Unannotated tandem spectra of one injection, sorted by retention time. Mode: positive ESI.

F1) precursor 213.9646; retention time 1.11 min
{"mz_values": [146.0059, 137.0003, 137.9988, 147.0036, 176.0083, 177.0044, 116.0025, 116.0869, 97.9945, 142.0884, 148.0094, 150.9141, 125.0144, 136.8703, 138.9958, 135.9266, 191.9263, 193.9091, 208.9167, 150.9496, 120.9860, 177.9996],
 "intensity_values": [100, 84, 24, 20, 18, 13, 9, 6, 6, 6, 6, 5, 5, 5, 5, 5, 4, 4, 4, 4, 4, 3]}

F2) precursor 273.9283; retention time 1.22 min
{"mz_values": [195.9487, 118.9253, 194.9916, 118.9505, 124.9363, 245.9363, 115.9216, 168.9254, 150.1349, 153.9387, 183.9408, 105.9334, 147.9238, 117.9173, 158.9597, 204.9396, 105.9130, 119.9264, 134.9350, 234.8952, 196.9527, 213.0206, 213.9589, 197.9422],
 "intensity_values": [100, 21, 20, 12, 12, 11, 10, 10, 9, 9, 9, 8, 8, 8, 7, 7, 7, 7, 7, 7, 7, 7, 6, 6]}

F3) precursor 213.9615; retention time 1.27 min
{"mz_values": [146.0057, 137.0006, 176.0069, 116.0038, 106.9978, 147.0036, 125.0087, 177.0069, 117.0018, 97.9941, 137.9979, 108.9621, 126.0043, 144.9926, 139.9493, 147.9264, 156.0102, 89.9809, 138.9984, 177.9984, 90.9843, 107.9981, 118.9998, 136.9564, 95.0905],
 "intensity_values": [100, 90, 33, 32, 26, 23, 12, 10, 10, 9, 5, 5, 5, 4, 4, 4, 4, 4, 4, 4, 4, 4, 4, 3, 3]}

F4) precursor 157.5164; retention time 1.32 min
{"mz_values": [116.0039, 146.0052, 106.9986, 125.0100, 97.9938, 136.9999, 107.9934, 117.9967, 117.0026, 147.0035, 145.9818, 143.9831, 117.0256, 137.9365, 115.9661, 126.0094, 142.9771, 137.9999, 145.0359, 156.0083, 135.9432, 141.8654, 98.9900, 137.0450, 117.9326, 128.0118, 138.9928, 134.9375],
 "intensity_values": [100, 92, 84, 35, 27, 22, 14, 10, 10, 8, 6, 6, 6, 6, 5, 5, 5, 5, 5, 5, 5, 5, 5, 5, 5, 5, 5, 5]}

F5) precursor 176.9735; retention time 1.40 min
{"mz_values": [146.0058, 116.0050, 101.0023, 106.9979, 137.0010, 125.0097, 147.0064, 97.9906, 107.9972, 147.9965, 138.9540, 117.0075, 108.9953, 138.0017, 138.9941, 99.9905, 176.9725, 156.9671, 118.9476, 152.9870, 140.9590, 141.9577, 124.9875, 158.9592, 174.9723, 139.9469],
 "intensity_values": [100, 56, 53, 47, 43, 29, 23, 16, 11, 11, 9, 8, 7, 7, 7, 6, 6, 6, 6, 5, 5, 5, 5, 5, 5, 4]}

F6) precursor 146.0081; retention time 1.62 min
{"mz_values": [116.0031, 106.9983, 125.0086, 97.9947, 146.0058, 107.9993, 117.0013, 136.9959, 133.9773, 98.9912, 123.9907, 134.9379, 134.9176, 114.9826, 131.8845, 105.9791, 144.0521, 102.9698, 97.9471, 138.9925, 118.0014, 100.0721, 107.9257, 102.9496, 99.9845, 106.8532, 124.9719],
 "intensity_values": [100, 45, 37, 25, 16, 14, 10, 8, 7, 7, 7, 7, 6, 6, 5, 5, 5, 4, 4, 4, 4, 3, 3, 3, 3, 3, 3]}

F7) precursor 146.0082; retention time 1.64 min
{"mz_values": [116.0047, 106.9984, 125.0095, 146.0059, 97.9951, 123.9900, 134.9189, 114.9846, 118.0005, 117.0019, 137.0005, 107.9944, 134.9397, 122.9951, 115.9516, 118.9042, 82.0889, 134.0049, 104.0105, 133.9819, 99.9885, 108.9943, 124.9719, 91.9799, 98.9854, 97.9550, 100.1139, 126.0109],
 "intensity_values": [100, 56, 31, 24, 20, 14, 13, 13, 12, 11, 10, 10, 10, 7, 6, 6, 6, 6, 5, 5, 5, 5, 5, 5, 5, 5, 4, 4]}

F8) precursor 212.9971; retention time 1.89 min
{"mz_values": [146.0063, 137.0004, 176.0065, 106.9997, 116.0032, 137.9980, 97.9937, 125.0085, 177.0001, 135.0544, 136.9470, 147.0041, 108.9890, 104.9545, 138.9926, 120.0027, 188.1104, 196.9108, 107.0508, 154.9528, 177.0901, 180.9755, 195.0857, 171.8221, 195.1830, 137.1590, 186.0605, 117.0042],
 "intensity_values": [100, 74, 51, 41, 31, 15, 15, 13, 12, 8, 8, 8, 7, 7, 7, 6, 6, 6, 6, 6, 6, 6, 5, 5, 5, 5, 5, 5]}

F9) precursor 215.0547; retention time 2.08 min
{"mz_values": [146.0057, 137.0017, 116.0038, 176.0067, 106.9973, 137.9978, 139.0025, 147.0029, 177.0056, 117.0048, 108.9912, 116.0243, 118.9672, 121.0013, 125.0125, 159.0428, 126.0076, 194.9385, 97.9926, 175.9400, 128.9864, 140.0058, 137.0612, 119.9657, 123.1100, 143.0317, 147.9990, 124.9786],
 "intensity_values": [100, 93, 28, 28, 24, 22, 12, 11, 10, 7, 7, 7, 7, 6, 6, 6, 6, 6, 6, 6, 6, 6, 6, 5, 5, 5, 5, 5]}

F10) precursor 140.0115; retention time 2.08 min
{"mz_values": [116.0039, 106.9988, 109.0114, 97.9936, 107.9934, 117.0042, 125.0097, 140.0090, 108.0161, 118.0010, 126.0065, 119.0175, 98.9900, 110.0105, 121.0648, 91.9742, 118.0164, 108.9944, 100.0064, 101.0021, 99.0118, 97.9708, 124.0037, 121.9737],
 "intensity_values": [100, 88, 31, 24, 20, 18, 15, 15, 15, 14, 13, 11, 8, 8, 8, 8, 8, 7, 7, 7, 7, 6, 6, 6]}

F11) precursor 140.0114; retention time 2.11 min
{"mz_values": [116.0050, 106.9991, 125.0100, 109.0102, 97.9932, 110.0088, 107.9972, 117.0042, 118.0106, 140.0095, 126.0105, 101.0027, 132.0035, 129.0068, 107.0385, 130.0056, 119.0128, 97.9196, 98.9573, 99.9866, 104.0654, 122.9731, 119.9897, 108.9973, 138.0136, 90.9767, 120.9881, 121.9687],
 "intensity_values": [100, 39, 25, 18, 16, 16, 12, 11, 9, 7, 7, 6, 6, 6, 5, 5, 5, 5, 5, 5, 5, 5, 4, 4, 4, 4, 4, 4]}

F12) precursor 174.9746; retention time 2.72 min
{"mz_values": [116.0045, 136.9996, 146.0062, 156.9593, 125.0091, 106.9996, 97.9931, 101.0021, 138.9530, 138.9974, 108.9933, 120.0028, 155.0173, 137.9974, 147.0064, 117.0019, 140.9542, 136.9634, 106.0647, 98.9880, 173.0780, 98.9722, 157.0012, 137.0680, 113.0616, 125.9060, 158.9630],
 "intensity_values": [100, 49, 37, 28, 22, 21, 17, 16, 15, 14, 12, 10, 10, 10, 9, 9, 9, 9, 8, 8, 7, 7, 7, 7, 7, 6, 4]}

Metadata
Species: Cyanobacteria
Instrument: maXis
Study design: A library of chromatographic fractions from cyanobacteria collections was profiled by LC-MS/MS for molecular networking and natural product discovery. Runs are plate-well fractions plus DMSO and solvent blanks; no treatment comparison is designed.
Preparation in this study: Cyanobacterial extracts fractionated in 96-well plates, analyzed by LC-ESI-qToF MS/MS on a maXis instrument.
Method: LC-ESI-qToF MS/MS, maXis
Dataset: Cyanobacteria
